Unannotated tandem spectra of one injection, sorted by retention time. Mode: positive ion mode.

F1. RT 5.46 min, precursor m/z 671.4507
tall (above 30% of base peak): 347.210 | medium (10-30%): 184.053 348.214 349.224 | short (below 10%): 155.083 293.198 345.197 350.229 379.239 527.386

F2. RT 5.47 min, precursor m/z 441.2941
tall (above 30% of base peak): 271.155 317.163 | medium (10-30%): 86.066 142.026 175.091 189.109 203.088 217.105 225.147 243.159 253.144 318.166 414.313 | short (below 10%): 69.037 161.074 200.072 227.162 229.104 272.160 299.152 371.215 425.297

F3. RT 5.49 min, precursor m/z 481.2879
tall (above 30% of base peak): 479.309 481.288 | short (below 10%): 86.067 105.042 122.072 371.212 463.275

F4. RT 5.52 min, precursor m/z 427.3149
tall (above 30% of base peak): 425.299 | medium (10-30%): 121.074 161.073 161.111 173.074 187.093 191.087 199.093 215.127 239.127 240.135 241.145 283.156 299.152 391.292 407.284 409.305 | short (below 10%): 119.059 211.093 225.110 267.162 365.277

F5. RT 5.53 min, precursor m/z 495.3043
tall (above 30% of base peak): 495.304 | medium (10-30%): 493.249 | short (below 10%): 85.037 86.066 95.058 144.078 203.017 221.028 236.132 243.124 303.108 339.186 340.190 341.197 349.225 355.168 385.191 426.313 463.284 466.309 493.286 493.325

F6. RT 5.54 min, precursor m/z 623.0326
tall (above 30% of base peak): 540.004 623.032 | medium (10-30%): 393.963 413.972 415.966 455.982 475.989 477.985 558.015 | short (below 10%): 289.931 331.943 351.948 457.978 478.988 541.004 621.397

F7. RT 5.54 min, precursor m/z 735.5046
tall (above 30% of base peak): 735.505 | medium (10-30%): 474.375 733.486 | short (below 10%): 109.073 184.052 236.130 335.210 336.215 347.211 367.237 391.239 409.251 423.267 424.275 456.362 475.378 479.309 480.362 498.377 499.376 561.336 732.470

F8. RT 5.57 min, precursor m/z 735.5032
tall (above 30% of base peak): 735.505 | short (below 10%): 184.053 236.132 293.203 335.209 336.217 367.237 368.239 369.250 391.238 423.265 424.270 474.375 475.375 480.359 498.372 499.387 533.273 563.352 595.380 732.473 733.484

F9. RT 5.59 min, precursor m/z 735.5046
tall (above 30% of base peak): 735.504 | short (below 10%): 184.053 236.133 293.195 335.208 336.213 367.238 368.240 369.247 391.238 392.242 423.267 424.267 456.358 474.376 475.380 498.375 499.376 595.379 635.419 732.473 733.491

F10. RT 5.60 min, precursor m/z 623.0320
tall (above 30% of base peak): 477.985 540.003 558.017 623.031 | medium (10-30%): 393.962 413.971 415.965 455.982 475.990 | short (below 10%): 289.930 291.926 331.945 351.949 457.980 541.007

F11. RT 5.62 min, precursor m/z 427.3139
tall (above 30% of base peak): 105.042 107.057 133.077 143.063 145.077 157.079 159.094 173.075 183.097 185.112 187.092 191.086 197.113 227.126 239.163 265.144 267.159 381.306 391.291 409.300 425.207 427.315

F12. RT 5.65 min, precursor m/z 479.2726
tall (above 30% of base peak): 371.211 479.272 | medium (10-30%): 325.203 353.199 372.214 | short (below 10%): 229.067 326.206 354.203

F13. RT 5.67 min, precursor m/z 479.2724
tall (above 30% of base peak): 371.210 479.273 | medium (10-30%): 325.201 353.199 372.212 | short (below 10%): 229.066 326.207 354.202 373.220 477.296

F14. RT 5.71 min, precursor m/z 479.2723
tall (above 30% of base peak): 371.210 479.272 | medium (10-30%): 325.203 353.199 372.214 | short (below 10%): 229.068 326.204 354.205 355.213 356.215 373.217

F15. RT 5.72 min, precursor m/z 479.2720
tall (above 30% of base peak): 371.211 479.272 | medium (10-30%): 325.203 353.199 372.214 | short (below 10%): 229.066 326.206 354.204 355.212

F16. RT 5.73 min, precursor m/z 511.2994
tall (above 30% of base peak): 371.211 511.299 | medium (10-30%): 325.203 353.199 372.214 | short (below 10%): 229.066 326.208 354.202 373.217

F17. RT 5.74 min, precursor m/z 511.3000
tall (above 30% of base peak): 371.211 511.299 | medium (10-30%): 325.203 353.198 372.214 | short (below 10%): 229.067 326.207 354.203 373.216

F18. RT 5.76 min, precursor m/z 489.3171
tall (above 30% of base peak): 179.087 303.219 | medium (10-30%): 161.074 215.124 233.136 487.353 | short (below 10%): 69.038 83.054 105.042 107.057 109.036 113.069 119.058 125.106 137.035 177.071 180.090 189.073 197.115 285.210 304.223 486.325

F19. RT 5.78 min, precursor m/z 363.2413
tall (above 30% of base peak): 363.242 | medium (10-30%): 209.096 | short (below 10%): 333.225

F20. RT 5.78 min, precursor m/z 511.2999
tall (above 30% of base peak): 511.299 | medium (10-30%): 371.210 509.319 | short (below 10%): 86.065 110.077 159.097 161.111 209.092 211.130 256.247 257.253 325.203 331.214 353.198 355.213 363.242 372.214 449.291 467.311 468.312 479.309 508.320

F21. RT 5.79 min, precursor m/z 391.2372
tall (above 30% of base peak): 86.067 391.237 | medium (10-30%): 209.113 249.147 250.156 251.162 331.214 | short (below 10%): 69.038 87.069 88.082 145.080 147.099 157.077 183.097 193.083 195.095 196.960 207.099 221.115 227.124 235.133 375.294

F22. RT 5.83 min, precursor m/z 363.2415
tall (above 30% of base peak): 209.097 363.242 | short (below 10%): 333.230

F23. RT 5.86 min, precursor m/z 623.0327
tall (above 30% of base peak): 477.986 540.004 623.031 | medium (10-30%): 393.962 455.983 475.990 558.014 | short (below 10%): 269.924 331.942 351.951 413.971 415.963 457.975 478.981 541.005

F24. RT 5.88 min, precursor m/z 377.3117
tall (above 30% of base peak): 157.079 159.094 377.311 | medium (10-30%): 149.109 158.082 | short (below 10%): 81.038 107.058 121.074 135.091 142.054 155.063 160.098 171.095 183.096 185.110 197.113 211.130 237.147 251.162 252.171 253.178 375.296

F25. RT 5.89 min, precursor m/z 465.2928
tall (above 30% of base peak): 465.293 | short (below 10%): 86.067 93.042 105.042 106.046 109.075 122.072 123.016 313.203 333.193 463.271 463.331

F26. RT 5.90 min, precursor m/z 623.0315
tall (above 30% of base peak): 477.985 540.003 623.033 | medium (10-30%): 393.962 413.971 415.966 455.982 475.990 558.016 | short (below 10%): 289.932 290.916 331.944 351.950 353.948 457.975 541.009

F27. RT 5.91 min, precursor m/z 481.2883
tall (above 30% of base peak): 355.215 481.288 | medium (10-30%): 356.218 | short (below 10%): 373.226

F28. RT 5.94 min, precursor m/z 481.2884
tall (above 30% of base peak): 355.215 481.288 | medium (10-30%): 356.218

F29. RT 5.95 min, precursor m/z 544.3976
tall (above 30% of base peak): 86.066 | medium (10-30%): 88.083 315.222 481.287 482.291 | short (below 10%): 87.070 90.060 149.112 219.193 333.230 355.210

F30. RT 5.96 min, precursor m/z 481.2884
tall (above 30% of base peak): 355.215 481.288 | medium (10-30%): 356.218 | short (below 10%): 86.066 333.230

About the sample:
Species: Gomphus clavatus
MS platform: impact HD
Study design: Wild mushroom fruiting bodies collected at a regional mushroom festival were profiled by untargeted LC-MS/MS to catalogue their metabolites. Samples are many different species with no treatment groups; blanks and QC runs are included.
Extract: methanol
Setting: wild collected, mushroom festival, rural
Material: mushroom fruiting body tissue
Dataset: Mount Pisgah Mushrooms 2019 Samples
Repository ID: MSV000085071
